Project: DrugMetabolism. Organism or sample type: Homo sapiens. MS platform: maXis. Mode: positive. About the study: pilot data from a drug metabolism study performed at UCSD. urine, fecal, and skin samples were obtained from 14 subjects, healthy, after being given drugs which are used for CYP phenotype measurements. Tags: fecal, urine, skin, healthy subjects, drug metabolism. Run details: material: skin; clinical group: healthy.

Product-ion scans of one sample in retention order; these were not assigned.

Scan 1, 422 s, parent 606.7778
strong (>30%): 99.0753 108.0815 117.0856 175.1292 227.1989 233.1738 291.2156
medium (5-30%): 87.0359 100.0747 115.0719 118.0876 137.1027 145.1041 157.1203 161.0777 166.1271 173.1124 174.1217 177.1122 180.0031 193.7719 198.0078 231.1635 240.1131 261.1314 294.2447 309.2260 327.1921 350.2693 365.1397 367.2655 407.2965 425.3061 466.2996 483.3140 604.4599

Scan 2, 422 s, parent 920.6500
strong (>30%): 117.0853 157.1171 175.1298 186.1219 215.1469 233.1697 244.1624 273.1866 302.2064 916.6187 917.1246 917.6229
medium (5-30%): 99.0745 101.0894 115.0693 185.1124 243.1539 272.1772 291.2176 330.2171 360.2483 389.2658 445.2753 447.3007 503.3161 505.3351 561.3593 563.3792 564.3777 619.3969 621.4175 679.4630 737.5081 795.5442 853.5864 918.1237

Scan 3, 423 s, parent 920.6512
strong (>30%): 101.0910 117.0861 157.1187 175.1294 186.1218 233.1732 244.1637 273.1880 302.2055 331.2235 916.6204 917.1251 917.6209 918.1340
medium (5-30%): 115.0692 206.1366 215.1451 235.1575 243.1571 272.1742 291.2152 293.2018 302.7097 360.2498 389.2670 418.2883 447.3020 505.3418 561.3566 563.3807 619.4041 621.4199 679.4544 680.4694 737.5001 795.5481

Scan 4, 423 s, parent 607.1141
strong (>30%): 99.0756 108.0811 117.0860 137.1018 175.1294 233.1725
medium (5-30%): 79.0574 87.0395 101.0916 115.0698 118.0887 135.0945 157.1187 166.1252 174.1207 176.1348 195.1477 204.1541 227.2033 228.1997 251.1860 262.1921 291.2129 349.2620 356.8984 366.1367 425.3074 541.4027
weak (<5%): 173.1135 197.1356 234.1793 290.1557 302.7078 365.1281 367.2545 483.3343

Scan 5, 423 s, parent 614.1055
strong (>30%): 99.0745 108.0789 115.0698 117.0852 137.1025 166.1252 175.1315 186.1223 195.1468 233.1741
medium (5-30%): 81.0249 82.0285 87.0398 101.0918 118.0894 157.1148 173.1172 176.7874 195.8030 203.0984 215.1426 253.2182 291.2210 302.2049 303.2158 369.2473 371.2418 389.2483 429.2767 445.2913 447.2929 448.2963 505.3405 506.3412 561.3512 563.3798

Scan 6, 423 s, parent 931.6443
strong (>30%): 931.6448
medium (5-30%): 929.1600 929.6714
weak (<5%): 99.0732 101.0867 117.0838 157.1160 175.1326 185.1113 186.1179 215.1448 233.1714 244.1594 273.1946 290.1523 331.2352 389.2552 505.3255 562.3683 563.4017 590.9421 619.3934 621.4176 679.4575 737.5153 793.5247 795.5377 796.5368 853.5809 854.5901 893.6425 911.6295 927.1625 927.6932 928.1622 928.6553

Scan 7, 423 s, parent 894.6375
strong (>30%): 87.0365 99.0739 101.0911 117.0859 175.1294 186.1205 233.1719 273.1859 302.2053 447.2967
medium (5-30%): 108.0809 115.0721 157.1176 159.1355 176.1305 177.1152 215.1461 217.1780 234.1787 262.1942 291.2145 331.2056 331.2258 389.2650 407.3039 418.2986 505.3426 545.3634 563.3745 621.4213 679.4639 680.4624 737.5015 795.5375 853.5872 854.5904

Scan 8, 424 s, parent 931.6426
strong (>30%): 931.6438
medium (5-30%): 929.1621 929.6666
weak (<5%): 99.0749 101.0902 115.0712 117.0836 156.0927 157.1166 175.1306 186.1219 206.1381 215.1434 233.1732 244.1685 273.1799 291.2180 302.2072 331.2397 445.2651 505.3227 505.3483 506.3640 561.3511 563.3806 564.3800 621.4145 679.4756 680.4807 737.5002 853.5845 911.6216 920.6646 927.6987 928.1601 928.6578

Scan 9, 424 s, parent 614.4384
strong (>30%): 99.0749 108.0799 115.0700 117.0854 137.1018 157.1197 166.1245 175.1290 186.1223 195.1465 195.7997 215.1460 233.1693 244.1640 291.2146 447.2940 563.3752
medium (5-30%): 81.0261 118.0898 139.0721 157.0990 185.1118 196.1397 206.1382 235.1646 243.1576 273.1846 283.2693 368.2498 389.2432 429.2771 445.2741 448.3029 457.3180 505.3290 561.3648

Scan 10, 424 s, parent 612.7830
strong (>30%): 99.0754 101.0907 108.0807 115.0701 117.0861 137.1025 157.1209 166.1238 175.1295 195.1454 215.1468 233.1730 389.2507 447.2951 505.3328
medium (5-30%): 81.0254 87.0367 157.0969 159.1341 186.1224 195.8094 196.1337 224.1642 243.1586 253.8427 273.1864 331.2341 332.2098 369.2281 387.2361 411.3664 425.3159 487.3194 561.3576 563.3757 610.0807

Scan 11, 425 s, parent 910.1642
strong (>30%): 101.0903 115.0696 117.0862 137.1021 157.1191 166.1252 175.1295 204.1523 233.1732 262.1944 291.2152
medium (5-30%): 87.0378 99.0748 108.0806 159.1348 173.1135 176.1316 195.1477 215.1612 224.1706 231.1554 291.7177 309.2253 320.2361 320.7351 349.2566 367.2663 378.2807 407.3000 425.3086 465.3427 483.3529 541.3922 599.4344 657.4697 715.5224

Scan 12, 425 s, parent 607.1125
strong (>30%): 108.0802 115.0699 117.0864 137.1021 166.1237 175.1289 233.1733
medium (5-30%): 87.0384 99.0743 101.0911 118.0893 157.1195 176.1358 195.1463 204.1508 227.1998 231.1577 234.1757 291.2173 292.2202 309.2231 349.2578 367.2732 425.3045 483.3588
weak (<5%): 87.0766 133.0902 173.1098 195.8064 215.1583 251.1830 262.1983 295.1888 321.2358 407.3027 465.3452
